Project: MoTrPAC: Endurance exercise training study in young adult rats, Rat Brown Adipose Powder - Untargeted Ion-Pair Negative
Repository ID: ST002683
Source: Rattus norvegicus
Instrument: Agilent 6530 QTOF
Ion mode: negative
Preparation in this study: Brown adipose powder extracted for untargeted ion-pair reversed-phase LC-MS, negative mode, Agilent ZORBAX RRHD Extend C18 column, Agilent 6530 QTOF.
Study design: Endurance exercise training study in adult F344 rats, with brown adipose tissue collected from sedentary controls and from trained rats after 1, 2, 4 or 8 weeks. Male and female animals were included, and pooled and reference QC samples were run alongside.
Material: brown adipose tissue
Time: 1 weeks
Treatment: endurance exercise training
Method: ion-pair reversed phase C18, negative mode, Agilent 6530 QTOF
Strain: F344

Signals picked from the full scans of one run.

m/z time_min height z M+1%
1152.164 15.14 4.5e3 1 35
834.532 15.14 3.7e3 1 40
1137.631 15.14 3.3e3 1 54
680.359 15.14 2.7e3 - -
569.320 15.14 2.4e3 - -
806.500 15.14 2.4e3 - -
982.208 15.16 7.8e3 - -
573.423 15.16 6.0e3 1 45
1067.185 15.16 4.7e3 1 41
544.287 15.16 4.2e3 - -
636.352 15.16 3.7e3 - -
714.222 15.16 3.1e3 1 29
607.262 15.17 9.5e3 1 23
473.231 15.17 5.0e3 - -
629.243 15.17 3.7e3 1 32
593.367 15.17 3.2e3 - -
656.364 15.17 3.0e3 - -
231.943 15.17 3.0e3 - -
457.400 15.17 2.8e3 - -
574.333 15.17 2.2e3 - -
1081.720 15.17 2.2e3 - -
799.198 15.17 2.1e3 - -
1166.696 15.17 2.0e3 - -
381.232 15.19 1.0e4 - -
572.303 15.19 7.4e3 - -
594.267 15.19 7.1e3 1 29
401.898 15.19 6.8e3 - -
741.809 15.19 6.0e3 - -
656.832 15.19 6.0e3 - -
486.876 15.19 5.9e3 - -
826.786 15.19 4.5e3 - -
594.132 15.19 4.3e3 - -
911.763 15.19 4.0e3 - -
316.921 15.19 3.8e3 - -
297.243 15.19 3.5e3 - -
679.249 15.19 3.5e3 1 33
996.742 15.19 3.1e3 - -
764.086 15.19 2.8e3 - -
352.245 15.19 2.8e3 - -
849.066 15.19 2.5e3 1 34
764.225 15.19 2.2e3 - -
471.264 15.19 2.1e3 - -
730.311 15.19 2.1e3 - -
571.854 15.21 7.2e3 - -
438.268 15.21 6.6e3 1 38
367.231 15.21 2.7e3 - -
568.324 15.21 2.4e3 - -
115.920 15.21 2.2e3 - -
716.256 15.22 1.0e4 1 30
458.349 15.22 8.1e3 1 24
502.294 15.22 6.7e3 - -
801.234 15.22 6.4e3 - -
549.320 15.22 5.0e3 1 47
886.211 15.22 4.7e3 - -
544.283 15.22 4.1e3 - -
971.190 15.22 3.7e3 - -
1056.166 15.22 2.8e3 - -
205.083 15.22 2.7e3 - -
1141.144 15.22 2.5e3 - -
668.315 15.24 9.9e3 1 41
563.272 15.24 9.3e3 1 29
604.363 15.24 9.1e3 - -
753.292 15.24 7.8e3 1 38
425.258 15.24 6.8e3 1 23
838.270 15.24 5.5e3 - -
461.322 15.24 5.1e3 - -
648.249 15.24 4.5e3 - -
923.247 15.24 4.2e3 - -
733.227 15.24 3.9e3 - -
673.368 15.24 3.9e3 1 42
543.327 15.24 3.5e3 - -
692.314 15.24 3.2e3 - -
161.093 15.24 3.1e3 - -
461.364 15.24 3.0e3 - -
713.354 15.24 2.9e3 - -
1008.226 15.24 2.8e3 - -
570.325 15.24 2.6e3 - -
545.282 15.24 2.5e3 - -
719.274 15.24 2.5e3 - -
386.196 15.24 2.4e3 - -
398.328 15.24 2.1e3 - -
818.205 15.24 2.1e3 - -
804.252 15.24 2.1e3 - -
665.342 15.24 2.0e3 - -
585.304 15.26 1.0e4 - -
687.385 15.26 9.9e3 1 27
924.372 15.26 9.7e3 1 48
460.284 15.26 7.4e3 1 25
481.330 15.26 6.4e3 1 38
469.284 15.26 3.9e3 - -
684.410 15.26 3.1e3 1 39
670.392 15.26 2.2e3 - -
1078.669 15.27 7.6e3 1 58
622.234 15.27 6.9e3 1 25
973.627 15.27 5.7e3 1 48
1019.650 15.27 5.5e3 1 46
707.211 15.27 4.7e3 - -
528.475 15.27 4.6e3 1 31
1163.647 15.27 2.9e3 - -
529.314 15.27 2.6e3 - -
1041.634 15.27 2.2e3 - -
633.352 15.27 2.1e3 - -
1032.589 15.29 7.8e3 1 71
534.282 15.29 7.5e3 - -
728.280 15.29 5.9e3 - -
362.195 15.29 4.5e3 - -
1117.568 15.29 3.8e3 1 48
359.220 15.29 3.7e3 - -
515.276 15.29 3.0e3 - -
513.310 15.29 2.7e3 - -
664.419 15.29 2.2e3 - -
540.331 15.31 6.4e3 1 34
806.501 15.31 4.6e3 - -
820.516 15.31 3.6e3 1 51
724.302 15.31 3.5e3 - -
437.291 15.31 3.5e3 - -
1131.681 15.31 3.2e3 1 63
382.293 15.31 3.1e3 - -
385.272 15.31 2.7e3 - -
530.304 15.31 2.7e3 - -
718.352 15.31 2.6e3 1 39
1134.656 15.32 6.4e3 1 49
143.992 15.32 4.8e3 - -
455.410 15.32 4.5e3 - -
807.507 15.32 4.1e3 1 42
721.328 15.32 3.7e3 1 44
804.538 15.32 2.8e3 - -
394.183 15.32 2.2e3 - -
353.216 15.32 2.1e3 - -
904.569 15.34 3.1e3 1 71
729.283 15.34 2.2e3 - -
950.388 15.36 7.9e3 1 49
1045.666 15.36 7.6e3 1 46
982.209 15.36 7.5e3 1 34
351.221 15.36 4.1e3 - -
487.340 15.36 3.6e3 - -
1067.650 15.36 3.3e3 1 51
608.356 15.36 3.2e3 - -
1026.320 15.36 3.2e3 1 57
1094.647 15.36 2.6e3 - -
1152.628 15.36 2.6e3 1 50
405.223 15.36 2.4e3 - -
413.291 15.37 9.8e3 1 33
572.317 15.37 7.5e3 1 39
484.364 15.37 5.6e3 1 30
1067.185 15.37 5.1e3 1 34
1152.163 15.37 3.5e3 - -
569.347 15.37 2.4e3 - -
62.988 15.37 2.1e3 - -
704.299 15.37 2.1e3 - -
1058.603 15.39 1.0e4 1 47
684.299 15.39 5.3e3 - -
1143.582 15.39 4.6e3 1 53
381.247 15.39 3.0e3 - -
769.275 15.39 2.4e3 - -
541.291 15.41 4.9e3 1 28
979.577 15.41 4.7e3 1 58
988.160 15.41 3.5e3 1 42
1064.555 15.41 3.0e3 - -
645.276 15.41 2.8e3 - -
363.221 15.41 2.5e3 - -
547.324 15.41 2.4e3 1 44
622.372 15.41 2.3e3 - -
1084.619 15.42 9.1e3 1 46
818.204 15.42 7.9e3 1 29
665.340 15.42 6.7e3 1 36
662.365 15.42 5.7e3 1 46
1163.646 15.42 4.9e3 1 54
437.291 15.42 4.2e3 - -
1169.596 15.42 3.4e3 1 68
729.385 15.44 7.1e3 1 36
774.566 15.44 6.2e3 1 45
435.252 15.44 6.2e3 - -
903.182 15.44 4.8e3 1 31
498.248 15.44 4.7e3 1 28
1189.662 15.44 4.7e3 1 61
748.549 15.44 4.1e3 1 33
506.326 15.44 3.3e3 - -
568.352 15.44 3.0e3 - -
1073.135 15.44 2.6e3 - -
613.289 15.44 2.4e3 - -
1158.113 15.44 2.1e3 1 36
335.220 15.46 1.0e4 1 18
923.247 15.46 1.0e4 1 29
338.195 15.46 9.4e3 - -
1008.224 15.46 6.8e3 1 30
1093.201 15.46 4.9e3 1 43
633.353 15.46 4.4e3 1 39
1052.335 15.46 3.5e3 1 52
729.424 15.46 3.0e3 - -
630.377 15.46 2.5e3 - -
821.434 15.46 2.3e3 - -
848.580 15.47 6.8e3 1 43
1178.180 15.47 3.6e3 1 35
395.249 15.47 3.5e3 - -
826.785 15.47 3.3e3 - -
410.240 15.47 3.2e3 - -
457.402 15.47 2.2e3 - -
511.304 15.49 4.3e3 1 38
495.299 15.49 2.2e3 - -
413.291 15.51 8.8e3 - -
1094.652 15.52 8.0e3 1 51
1120.668 15.52 6.0e3 1 62
766.301 15.52 4.2e3 1 31
439.274 15.52 4.1e3 - -
763.327 15.52 4.0e3 - -
1179.629 15.52 3.2e3 1 50
576.365 15.52 2.5e3 1 38
241.217 15.54 8.2e3 1 19
1058.591 15.54 5.2e3 - -
483.300 15.54 3.6e3 - -
640.347 15.54 2.9e3 - -
529.432 15.54 2.2e3 - -
1109.185 15.56 8.4e3 1 34
1194.162 15.56 5.8e3 1 36
499.278 15.56 3.0e3 - -
518.286 15.56 3.0e3 1 27
1143.570 15.56 2.7e3 - -
526.459 15.56 2.2e3 - -
606.238 15.57 6.6e3 1 27
798.566 15.57 5.6e3 1 39
691.216 15.57 5.5e3 1 26
925.539 15.57 5.5e3 1 58
743.445 15.57 3.8e3 1 40
776.194 15.57 3.6e3 1 24
861.172 15.57 3.0e3 - -
313.169 15.57 2.7e3 - -
538.350 15.59 9.8e3 1 31
470.213 15.59 7.7e3 1 40
467.239 15.59 5.5e3 1 22
737.488 15.59 5.1e3 1 43
485.144 15.59 4.2e3 - -
782.570 15.59 4.0e3 1 53
626.307 15.59 3.7e3 - -
711.282 15.59 3.0e3 - -
714.432 15.59 2.7e3 - -
504.310 15.59 2.7e3 - -
824.585 15.59 2.7e3 1 77
946.151 15.59 2.2e3 - -
487.141 15.59 2.2e3 - -
708.395 15.59 2.1e3 - -
466.295 15.61 7.6e3 - -
609.351 15.61 5.6e3 1 39
467.292 15.61 3.2e3 - -
796.258 15.61 3.1e3 1 32
606.377 15.61 3.0e3 1 31
358.296 15.61 3.0e3 - -
631.259 15.62 5.6e3 - -
475.246 15.62 5.6e3 - -
716.238 15.62 4.6e3 - -
801.216 15.62 4.1e3 - -
594.343 15.62 2.9e3 - -
812.582 15.62 2.9e3 - -
971.170 15.62 2.9e3 - -
520.313 15.62 2.6e3 1 55
886.194 15.62 2.6e3 - -
505.376 15.62 2.5e3 1 52
546.287 15.64 3.0e3 - -
606.459 15.64 2.9e3 - -
132.924 15.64 2.6e3 - -
645.202 15.64 2.3e3 - -
560.224 15.64 2.3e3 - -
653.341 15.64 2.2e3 - -
650.368 15.64 2.1e3 - -
699.385 15.64 2.1e3 - -
717.234 15.66 1.1e4 1 26
802.210 15.66 9.7e3 1 28
788.583 15.66 9.3e3 1 44
656.315 15.66 6.8e3 1 44
826.270 15.66 6.5e3 1 37
911.248 15.66 5.3e3 1 35
972.167 15.66 4.6e3 1 37
741.294 15.66 4.0e3 - -
996.224 15.66 3.8e3 - -
1142.120 15.66 3.5e3 1 35
1081.204 15.66 2.8e3 1 45
1166.178 15.66 2.5e3 - -
458.169 15.66 2.0e3 - -
443.240 15.67 8.6e3 1 28
663.458 15.67 7.6e3 1 48
461.145 15.67 7.1e3 1 23
883.675 15.67 6.9e3 1 50
666.432 15.67 6.6e3 1 44
449.188 15.67 6.6e3 1 26
887.188 15.67 5.9e3 1 42
680.297 15.67 5.2e3 1 38
609.528 15.67 4.4e3 1 45
774.565 15.67 4.4e3 1 36
1057.142 15.67 3.9e3 1 31
384.237 15.67 3.1e3 - -
765.275 15.67 2.7e3 - -
531.191 15.67 2.4e3 - -
528.216 15.67 2.4e3 - -
850.253 15.69 2.4e3 - -
953.042 15.69 2.3e3 1 37
416.285 15.71 5.6e3 1 31
567.342 15.71 3.4e3 - -
438.298 15.71 2.6e3 - -
1038.020 15.71 2.5e3 1 30
826.787 15.72 1.1e4 - -
486.876 15.72 1.1e4 - -
1166.698 15.72 5.7e3 - -
316.921 15.72 5.2e3 - -
868.064 15.72 2.4e3 - -
390.311 15.72 2.1e3 - -
626.346 15.74 3.5e3 - -
820.218 15.74 3.0e3 - -
631.472 15.74 2.9e3 - -
628.322 15.74 2.3e3 - -
495.138 15.74 2.2e3 - -
580.117 15.74 2.0e3 - -
414.227 15.76 8.4e3 1 35
411.252 15.76 6.9e3 - -
565.288 15.76 6.7e3 1 26
540.366 15.76 5.2e3 1 46
384.312 15.76 4.6e3 1 22
805.440 15.76 3.5e3 1 53
706.311 15.76 3.3e3 1 32
650.265 15.76 3.3e3 1 31
735.242 15.76 3.0e3 - -
387.286 15.76 3.0e3 - -
802.598 15.76 2.4e3 1 57
990.174 15.76 2.2e3 - -
852.612 15.77 3.8e3 1 62
798.275 15.77 2.0e3 - -
1108.715 15.79 1.1e4 1 60
1095.218 15.79 9.9e3 1 36
1180.195 15.79 9.1e3 1 33
664.382 15.79 6.7e3 1 32
667.355 15.79 6.5e3 1 51
1193.692 15.79 5.3e3 1 83
834.531 15.79 2.8e3 1 44
352.210 15.80 2.5e3 - -
472.248 15.80 2.3e3 - -
415.307 15.82 1.0e4 1 27
389.305 15.84 1.1e4 - -
974.384 15.84 5.9e3 1 45
1059.363 15.84 2.7e3 1 72
613.338 15.84 2.1e3 - -
1144.340 15.84 2.1e3 1 56
741.809 15.85 1.1e4 - -
401.899 15.85 9.2e3 - -
911.764 15.85 9.1e3 - -
602.348 15.85 7.5e3 1 37
611.372 15.85 4.4e3 1 29
596.355 15.85 3.0e3 1 55
1122.995 15.85 2.3e3 - -
1081.719 15.87 7.2e3 - -
610.373 15.87 5.6e3 - -
569.359 15.87 5.4e3 - -
755.445 15.87 3.0e3 1 43
566.382 15.87 2.1e3 - -
750.073 15.87 2.1e3 - -
566.102 15.87 2.0e3 - -
996.742 15.89 8.1e3 - -
715.415 15.89 7.8e3 1 37
231.943 15.89 4.9e3 - -
450.299 15.89 4.5e3 1 25
250.145 15.89 3.6e3 - -
736.055 15.89 2.4e3 - -
651.079 15.89 2.3e3 - -
562.359 15.89 2.3e3 - -
494.300 15.90 5.0e3 1 42
396.146 15.90 3.6e3 - -
978.419 15.90 2.5e3 - -
712.438 15.90 2.5e3 - -
821.450 15.90 2.4e3 1 40
481.124 15.90 2.3e3 - -
491.322 15.90 2.1e3 - -
744.287 15.92 8.2e3 1 36
387.252 15.92 7.2e3 1 18
829.265 15.92 6.6e3 1 35
390.225 15.92 6.2e3 1 31
914.243 15.92 4.8e3 1 37
999.221 15.92 4.3e3 - -
1054.350 15.92 4.2e3 1 62
1169.172 15.92 3.5e3 - -
571.353 15.92 3.4e3 - -
1084.196 15.92 3.2e3 - -
161.093 15.92 2.4e3 - -
905.196 15.94 9.2e3 - -
990.173 15.94 6.9e3 - -
486.379 15.94 5.8e3 1 47
970.669 15.94 5.7e3 1 36
1075.153 15.94 4.4e3 - -
489.356 15.94 3.8e3 1 36
1160.129 15.94 3.6e3 - -
961.626 15.95 9.9e3 1 59
1173.629 15.95 6.6e3 1 52
984.612 15.95 3.0e3 - -
644.317 15.95 2.8e3 1 44
647.293 15.95 2.7e3 - -
1182.670 15.95 2.3e3 - -
543.306 15.97 6.5e3 - -
835.548 15.97 5.2e3 1 45
1075.714 15.97 4.6e3 1 58
828.611 15.97 3.2e3 1 81
415.307 15.99 9.6e3 1 21
437.268 15.99 7.1e3 1 23
500.264 15.99 4.4e3 - -
